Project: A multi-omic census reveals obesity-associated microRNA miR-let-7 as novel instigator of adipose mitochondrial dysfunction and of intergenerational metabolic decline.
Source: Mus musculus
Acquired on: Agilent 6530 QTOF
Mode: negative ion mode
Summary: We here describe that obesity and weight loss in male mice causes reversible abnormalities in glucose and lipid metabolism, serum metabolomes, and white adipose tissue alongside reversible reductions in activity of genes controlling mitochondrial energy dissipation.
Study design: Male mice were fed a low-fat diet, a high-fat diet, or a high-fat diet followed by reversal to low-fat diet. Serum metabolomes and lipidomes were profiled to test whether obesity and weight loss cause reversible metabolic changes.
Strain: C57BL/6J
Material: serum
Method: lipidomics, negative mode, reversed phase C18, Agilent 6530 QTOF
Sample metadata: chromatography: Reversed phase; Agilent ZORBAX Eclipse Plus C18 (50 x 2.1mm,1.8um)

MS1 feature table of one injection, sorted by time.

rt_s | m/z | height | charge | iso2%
187 | 157.121 | 1.1e3 | - | -
187 | 545.014 | 2.2e3 | - | -
187 | 224.027 | 2.1e3 | - | -
187 | 709.018 | 1.1e3 | - | -
188 | 759.497 | 1.5e3 | 1 | -
188 | 423.148 | 1.2e3 | - | -
188 | 538.996 | 1.1e3 | - | -
188 | 551.030 | 1.9e3 | - | -
188 | 627.017 | 1.8e3 | - | -
188 | 397.231 | 1.6e3 | - | -
188 | 475.216 | 1.1e3 | - | -
188 | 621.001 | 1.1e3 | - | -
189 | 293.245 | 1.4e3 | - | -
189 | 633.032 | 1.4e3 | - | -
189 | 620.447 | 1.3e3 | - | -
189 | 619.400 | 1.0e3 | - | -
189 | 138.019 | 1.2e3 | - | -
189 | 373.012 | 1.2e3 | - | -
189 | 219.007 | 1.1e3 | - | -
190 | 576.431 | 1.5e3 | - | -
190 | 335.034 | 1.3e3 | - | -
190 | 490.352 | 1.1e3 | - | -
191 | 546.418 | 2.3e3 | - | -
191 | 493.255 | 1.9e3 | - | -
191 | 686.248 | 1.6e3 | - | -
191 | 849.249 | 1.2e3 | - | -
191 | 443.248 | 1.2e3 | - | -
191 | 633.483 | 2.2e3 | - | -
191 | 723.471 | 1.7e3 | 1 | -
191 | 513.245 | 1.6e3 | - | -
191 | 983.013 | 1.6e3 | - | -
191 | 520.911 | 1.5e3 | - | -
191 | 715.475 | 1.5e3 | - | -
191 | 359.000 | 1.3e3 | - | -
191 | 656.885 | 1.3e3 | - | -
191 | 776.544 | 1.1e3 | 1 | -
191 | 351.243 | 1.1e3 | - | -
192 | 341.265 | 1.2e3 | - | -
192 | 171.096 | 1.1e3 | - | -
192 | 449.362 | 1.0e3 | - | -
192 | 717.464 | 1.0e3 | - | -
192 | 604.246 | 2.6e3 | 1 | -
192 | 989.485 | 2.1e3 | - | -
192 | 341.202 | 2.1e3 | - | -
192 | 780.540 | 2.0e3 | 1 | -
192 | 462.232 | 1.9e3 | - | -
192 | 625.235 | 1.2e3 | - | -
192 | 430.161 | 1.2e3 | - | -
192 | 294.181 | 1.2e3 | - | -
192 | 547.421 | 1.1e3 | - | -
192 | 779.500 | 1.1e3 | - | -
192 | 495.366 | 1.1e3 | - | -
192 | 499.364 | 1.1e3 | - | -
193 | 505.269 | 3.0e3 | 1 | -
193 | 623.375 | 2.8e3 | 1 | -
193 | 529.268 | 2.4e3 | - | -
193 | 765.466 | 2.1e3 | 1 | 42
193 | 727.495 | 2.0e3 | - | -
193 | 1211.715 | 1.8e3 | 1 | 44
193 | 557.268 | 1.8e3 | - | -
193 | 602.453 | 1.8e3 | 1 | -
193 | 1351.949 | 1.7e3 | 1 | 58
193 | 394.264 | 1.5e3 | - | -
193 | 803.461 | 1.5e3 | 1 | -
193 | 1275.964 | 1.5e3 | 1 | -
193 | 463.222 | 1.4e3 | - | -
193 | 530.243 | 1.3e3 | - | -
193 | 847.473 | 1.2e3 | - | -
193 | 807.457 | 1.1e3 | - | -
193 | 384.936 | 1.1e3 | - | -
193 | 448.235 | 2.8e3 | - | -
193 | 1135.732 | 2.8e3 | 1 | 32
193 | 601.457 | 2.3e3 | - | -
193 | 670.483 | 2.0e3 | - | -
193 | 503.215 | 2.0e3 | - | -
193 | 995.503 | 1.7e3 | 1 | -
193 | 883.707 | 1.5e3 | 1 | -
193 | 721.460 | 1.5e3 | 1 | -
193 | 585.216 | 1.4e3 | - | -
193 | 1357.967 | 1.2e3 | 1 | -
193 | 949.730 | 1.2e3 | - | -
193 | 457.208 | 1.2e3 | - | -
193 | 587.242 | 1.2e3 | - | -
193 | 597.228 | 1.2e3 | - | -
193 | 663.241 | 1.1e3 | - | -
193 | 280.978 | 1.1e3 | - | -
193 | 1433.950 | 1.0e3 | 1 | -
194 | 543.232 | 2.6e3 | - | -
194 | 581.229 | 2.3e3 | 1 | -
194 | 197.962 | 2.2e3 | - | -
194 | 1193.957 | 1.8e3 | 1 | -
194 | 609.479 | 1.6e3 | - | -
194 | 1217.735 | 1.4e3 | 1 | -
194 | 1269.944 | 1.3e3 | 1 | -
194 | 679.434 | 1.3e3 | 1 | -
194 | 809.495 | 1.1e3 | - | -
194 | 179.056 | 1.6e3 | - | -
194 | 345.260 | 1.4e3 | - | -
194 | 990.486 | 1.4e3 | - | -
194 | 725.447 | 1.1e3 | - | -
194 | 752.490 | 1.1e3 | - | -
194 | 643.437 | 1.1e3 | - | -
194 | 704.385 | 1.1e3 | - | -
194 | 885.458 | 1.0e3 | - | -
195 | 644.365 | 1.6e3 | - | -
195 | 388.255 | 1.1e3 | - | -
195 | 595.247 | 1.1e3 | - | -
195 | 647.415 | 1.7e3 | 1 | -
195 | 833.502 | 1.5e3 | - | -
195 | 692.267 | 1.3e3 | - | -
195 | 341.265 | 1.1e3 | - | -
195 | 679.232 | 1.1e3 | - | -
196 | 431.238 | 2.6e3 | - | -
196 | 597.384 | 2.0e3 | 1 | -
196 | 767.249 | 2.0e3 | 1 | -
196 | 1071.486 | 1.2e3 | 1 | -
196 | 422.130 | 1.8e3 | - | -
196 | 773.267 | 1.6e3 | 1 | -
197 | 234.976 | 1.3e3 | - | -
198 | 449.361 | 1.2e3 | - | -
198 | 171.098 | 1.2e3 | - | -
198 | 118.968 | 1.0e3 | - | -
199 | 846.553 | 2.4e3 | 1 | -
199 | 430.154 | 1.2e3 | - | -
199 | 473.358 | 1.1e3 | - | -
199 | 277.185 | 1.9e3 | - | -
199 | 146.972 | 1.1e3 | - | -
200 | 239.094 | 2.2e3 | - | -
200 | 544.384 | 2.1e3 | 1 | -
200 | 437.269 | 1.8e3 | 1 | -
200 | 634.470 | 1.7e3 | - | -
200 | 422.140 | 1.5e3 | - | -
200 | 300.010 | 1.2e3 | - | -
200 | 536.384 | 1.1e3 | - | -
200 | 417.317 | 1.1e3 | - | -
200 | 499.169 | 2.5e3 | - | -
200 | 197.049 | 1.6e3 | - | -
201 | 495.365 | 2.1e3 | 1 | -
201 | 423.148 | 1.5e3 | - | -
201 | 790.565 | 1.2e3 | - | -
202 | 607.423 | 2.4e3 | 1 | -
202 | 358.997 | 1.4e3 | - | -
202 | 731.472 | 1.4e3 | 1 | -
202 | 233.027 | 1.3e3 | - | -
202 | 665.457 | 1.1e3 | - | -
202 | 113.071 | 2.6e3 | - | -
202 | 223.140 | 1.5e3 | - | -
202 | 433.251 | 1.3e3 | - | -
203 | 495.267 | 1.6e3 | - | -
203 | 672.449 | 1.6e3 | - | -
203 | 415.302 | 1.5e3 | - | -
203 | 197.051 | 1.3e3 | - | -
203 | 202.030 | 1.1e3 | - | -
203 | 225.006 | 1.9e3 | - | -
203 | 642.438 | 1.7e3 | - | -
203 | 747.465 | 1.1e3 | 1 | -
203 | 447.202 | 1.1e3 | - | -
204 | 671.451 | 1.9e3 | - | -
204 | 475.217 | 1.3e3 | - | -
204 | 401.136 | 1.1e3 | - | -
204 | 501.243 | 1.1e3 | - | -
204 | 381.228 | 1.1e3 | - | -
205 | 101.002 | 2.1e3 | - | -
205 | 333.276 | 1.8e3 | - | -
205 | 255.362 | 1.2e3 | - | -
206 | 101.003 | 1.9e3 | - | -
206 | 283.033 | 1.4e3 | - | -
206 | 456.994 | 1.4e3 | - | -
206 | 146.968 | 1.2e3 | - | -
206 | 607.451 | 2.1e3 | - | -
206 | 638.439 | 2.0e3 | 1 | -
206 | 197.048 | 1.6e3 | - | -
206 | 335.218 | 1.5e3 | - | -
206 | 181.071 | 1.5e3 | - | -
206 | 321.001 | 1.2e3 | - | -
207 | 423.146 | 1.4e3 | - | -
207 | 430.154 | 1.1e3 | - | -
207 | 686.463 | 2.6e3 | 1 | -
207 | 138.020 | 1.4e3 | - | -
208 | 422.137 | 1.8e3 | - | -
208 | 361.235 | 1.2e3 | - | -
208 | 325.183 | 1.1e3 | - | -
208 | 471.269 | 1.4e3 | - | -
208 | 441.248 | 1.2e3 | - | -
209 | 306.027 | 2.1e3 | - | -
209 | 373.010 | 1.6e3 | - | -
209 | 475.209 | 1.1e3 | - | -
210 | 225.004 | 1.6e3 | - | -
210 | 171.100 | 1.1e3 | - | -
210 | 455.011 | 1.1e3 | - | -
210 | 621.436 | 1.1e3 | - | -
211 | 664.454 | 1.3e3 | - | -
211 | 1370.781 | 1.8e3 | 1 | 37
211 | 277.185 | 1.4e3 | - | -
212 | 113.072 | 2.7e3 | - | -
212 | 130.944 | 1.6e3 | - | -
212 | 703.442 | 1.4e3 | 1 | -
212 | 311.169 | 1.3e3 | - | -
213 | 377.265 | 2.0e3 | - | -
213 | 659.434 | 1.5e3 | - | -
213 | 738.456 | 1.4e3 | - | -
213 | 223.141 | 1.4e3 | - | -
214 | 158.937 | 1.3e3 | - | -
214 | 576.647 | 1.3e3 | - | -
214 | 221.005 | 1.3e3 | - | -
215 | 627.424 | 1.9e3 | - | -
215 | 639.413 | 1.6e3 | - | -
215 | 255.010 | 1.1e3 | - | -
215 | 628.446 | 1.2e3 | - | -
216 | 609.435 | 1.8e3 | 1 | -
218 | 628.455 | 1.2e3 | - | -
218 | 217.122 | 1.6e3 | - | -
218 | 630.476 | 2.4e3 | 1 | -
218 | 417.312 | 1.3e3 | - | -
219 | 335.217 | 1.1e3 | - | -
219 | 423.311 | 2.1e3 | 1 | -
220 | 283.037 | 1.3e3 | - | -
220 | 155.005 | 1.5e3 | - | -
220 | 317.282 | 1.1e3 | - | -
221 | 221.005 | 1.2e3 | - | -
221 | 335.217 | 1.1e3 | - | -
221 | 138.022 | 1.1e3 | - | -
222 | 792.544 | 1.7e3 | 1 | 29
222 | 362.982 | 1.2e3 | - | -
222 | 677.434 | 2.0e3 | 1 | -
222 | 280.979 | 1.1e3 | - | -
223 | 605.258 | 2.8e3 | 1 | -
223 | 693.278 | 2.4e3 | 1 | -
223 | 395.277 | 1.6e3 | - | -
223 | 341.223 | 1.3e3 | - | -
223 | 423.140 | 1.3e3 | - | -
223 | 311.169 | 1.1e3 | - | -
223 | 490.280 | 1.1e3 | - | -
223 | 583.249 | 1.1e3 | - | -
223 | 368.244 | 2.9e3 | - | -
223 | 381.239 | 2.5e3 | 1 | -
223 | 687.262 | 2.4e3 | 1 | -
223 | 753.522 | 2.3e3 | 1 | -
223 | 769.264 | 1.7e3 | 1 | -
223 | 775.281 | 1.6e3 | - | -
223 | 851.266 | 1.6e3 | - | -
223 | 835.525 | 1.4e3 | 1 | -
223 | 433.254 | 1.4e3 | - | -
223 | 659.419 | 1.3e3 | - | -
223 | 463.244 | 1.2e3 | - | -
223 | 286.269 | 1.1e3 | - | -
224 | 501.241 | 1.9e3 | - | -
224 | 306.024 | 1.9e3 | - | -
224 | 669.460 | 1.7e3 | 1 | -
224 | 415.303 | 1.4e3 | - | -
224 | 351.251 | 2.0e3 | - | -
224 | 305.216 | 2.0e3 | - | -
224 | 277.183 | 1.9e3 | - | -
224 | 1204.264 | 1.2e3 | 1 | -
224 | 524.260 | 1.2e3 | - | -
225 | 224.024 | 2.6e3 | - | -
225 | 376.104 | 2.0e3 | - | -
225 | 442.258 | 1.2e3 | - | -
225 | 276.992 | 2.9e3 | - | -
225 | 311.168 | 1.6e3 | - | -
226 | 253.031 | 1.5e3 | - | -
226 | 195.081 | 1.3e3 | - | -
226 | 320.999 | 1.1e3 | - | -
226 | 423.146 | 1.7e3 | - | -
226 | 223.140 | 1.4e3 | - | -
226 | 475.212 | 1.1e3 | - | -
227 | 239.096 | 2.6e3 | - | -
227 | 333.279 | 2.4e3 | 1 | -
227 | 855.505 | 2.1e3 | - | -
227 | 381.233 | 1.4e3 | - | -
227 | 583.398 | 1.2e3 | - | -
228 | 645.507 | 2.1e3 | 1 | -
228 | 227.127 | 1.9e3 | - | -
228 | 285.182 | 1.2e3 | - | -
228 | 389.292 | 2.3e3 | - | -
228 | 398.299 | 1.7e3 | - | -
228 | 283.033 | 1.6e3 | - | -
228 | 181.069 | 1.2e3 | - | -
228 | 792.577 | 1.1e3 | 1 | -
229 | 778.515 | 1.7e3 | 1 | 33
229 | 703.003 | 1.2e3 | - | -
229 | 171.098 | 1.1e3 | - | -
230 | 101.933 | 1.7e3 | - | -
230 | 277.184 | 1.7e3 | - | -
230 | 592.470 | 1.3e3 | - | -
230 | 300.013 | 1.1e3 | - | -
231 | 138.019 | 1.5e3 | - | -
232 | 555.288 | 2.4e3 | 1 | -
232 | 856.507 | 1.5e3 | - | -
232 | 423.141 | 1.3e3 | - | -
232 | 673.451 | 1.2e3 | - | -
232 | 637.295 | 1.1e3 | - | -
233 | 831.505 | 1.5e3 | - | -
233 | 305.219 | 1.4e3 | - | -
233 | 269.089 | 1.1e3 | - | -
233 | 335.037 | 1.1e3 | - | -
233 | 239.097 | 2.5e3 | - | -
234 | 685.396 | 1.2e3 | - | -
234 | 606.360 | 1.5e3 | - | -
234 | 703.004 | 1.3e3 | - | -
234 | 685.387 | 1.3e3 | - | -
234 | 455.011 | 1.2e3 | - | -
234 | 234.976 | 1.2e3 | - | -
235 | 714.502 | 2.3e3 | 1 | -
235 | 538.998 | 1.7e3 | - | -
235 | 415.305 | 1.4e3 | - | -
235 | 606.367 | 1.4e3 | - | -
235 | 195.083 | 1.2e3 | - | -
235 | 217.122 | 1.8e3 | - | -
235 | 657.362 | 1.3e3 | - | -
236 | 762.514 | 1.2e3 | - | -
236 | 283.039 | 1.1e3 | - | -
236 | 158.938 | 1.1e3 | - | -
237 | 359.294 | 2.4e3 | - | -
237 | 738.507 | 1.7e3 | 1 | -
237 | 621.000 | 1.5e3 | - | -
237 | 219.008 | 1.0e3 | - | -
237 | 447.269 | 1.1e3 | - | -
238 | 335.031 | 1.4e3 | - | -
238 | 146.971 | 1.3e3 | - | -
238 | 551.031 | 2.8e3 | - | -
238 | 874.588 | 2.5e3 | 1 | 27
238 | 715.035 | 1.2e3 | - | -
238 | 219.004 | 1.2e3 | - | -
238 | 417.034 | 1.1e3 | - | -
239 | 221.002 | 1.2e3 | - | -
239 | 791.019 | 1.1e3 | - | -
240 | 901.543 | 1.7e3 | 1 | -
240 | 300.009 | 1.2e3 | - | -
241 | 702.998 | 1.3e3 | - | -
241 | 113.989 | 2.0e3 | - | -
241 | 101.002 | 2.0e3 | - | -
242 | 633.033 | 1.8e3 | - | -
242 | 160.974 | 1.3e3 | - | -
242 | 763.546 | 1.1e3 | - | -
242 | 113.071 | 2.8e3 | - | -
243 | 626.481 | 2.7e3 | 1 | -
243 | 655.421 | 1.9e3 | 1 | -
243 | 761.553 | 1.7e3 | - | -
243 | 358.996 | 1.4e3 | - | -
243 | 666.470 | 2.2e3 | 1 | -
243 | 241.218 | 1.1e3 | - | -
245 | 1079.525 | 1.4e3 | 1 | -
245 | 740.522 | 1.4e3 | - | -
245 | 195.082 | 1.4e3 | - | -
245 | 101.018 | 1.3e3 | - | -
245 | 381.230 | 1.3e3 | - | -
245 | 1081.693 | 1.1e3 | 1 | -
245 | 997.526 | 1.7e3 | 1 | -
246 | 764.527 | 2.0e3 | 1 | -
246 | 788.521 | 1.5e3 | 1 | -
246 | 297.084 | 1.1e3 | - | -
246 | 490.282 | 1.0e3 | - | -
246 | 335.294 | 2.4e3 | 1 | -
246 | 365.266 | 2.3e3 | - | -
246 | 378.096 | 1.1e3 | - | -
246 | 424.327 | 1.1e3 | - | -
246 | 646.504 | 1.1e3 | - | -
247 | 101.000 | 2.0e3 | - | -
247 | 423.146 | 1.9e3 | - | -
247 | 1015.510 | 1.8e3 | - | -
247 | 311.170 | 1.8e3 | - | -
247 | 121.031 | 1.7e3 | - | -
247 | 963.524 | 1.5e3 | 1 | -
247 | 138.019 | 1.3e3 | - | -
247 | 666.990 | 1.3e3 | - | -
247 | 285.180 | 1.2e3 | - | -
247 | 1120.490 | 1.1e3 | - | -
248 | 423.327 | 2.9e3 | 1 | -
248 | 1119.493 | 2.0e3 | 1 | -
248 | 397.226 | 1.9e3 | - | -
248 | 1037.490 | 1.9e3 | 1 | 45
248 | 217.121 | 1.7e3 | - | -
248 | 686.518 | 1.3e3 | 1 | -
248 | 1103.526 | 2.8e3 | 1 | -
248 | 918.611 | 2.0e3 | 1 | -
248 | 1185.532 | 1.6e3 | 1 | -
248 | 233.026 | 1.2e3 | - | -
248 | 283.037 | 1.2e3 | - | -
248 | 139.006 | 1.1e3 | - | -
248 | 221.006 | 1.0e3 | - | -
248 | 772.520 | 1.0e3 | - | -
249 | 957.971 | 2.0e3 | - | -
249 | 1225.742 | 1.6e3 | 1 | 39
249 | 448.175 | 1.4e3 | - | -
249 | 352.212 | 1.2e3 | - | -
249 | 1016.508 | 1.2e3 | - | -
250 | 397.330 | 2.1e3 | 1 | -
250 | 146.974 | 1.2e3 | - | -
250 | 684.482 | 2.2e3 | - | -
250 | 277.181 | 1.8e3 | - | -
250 | 311.167 | 1.3e3 | - | -
251 | 269.087 | 1.4e3 | - | -
251 | 718.544 | 1.3e3 | - | -
251 | 134.046 | 1.1e3 | - | -
251 | 841.566 | 3.0e3 | - | -
251 | 306.026 | 2.1e3 | - | -
252 | 819.517 | 1.6e3 | - | -
252 | 466.308 | 1.3e3 | - | -
252 | 924.583 | 1.1e3 | - | -
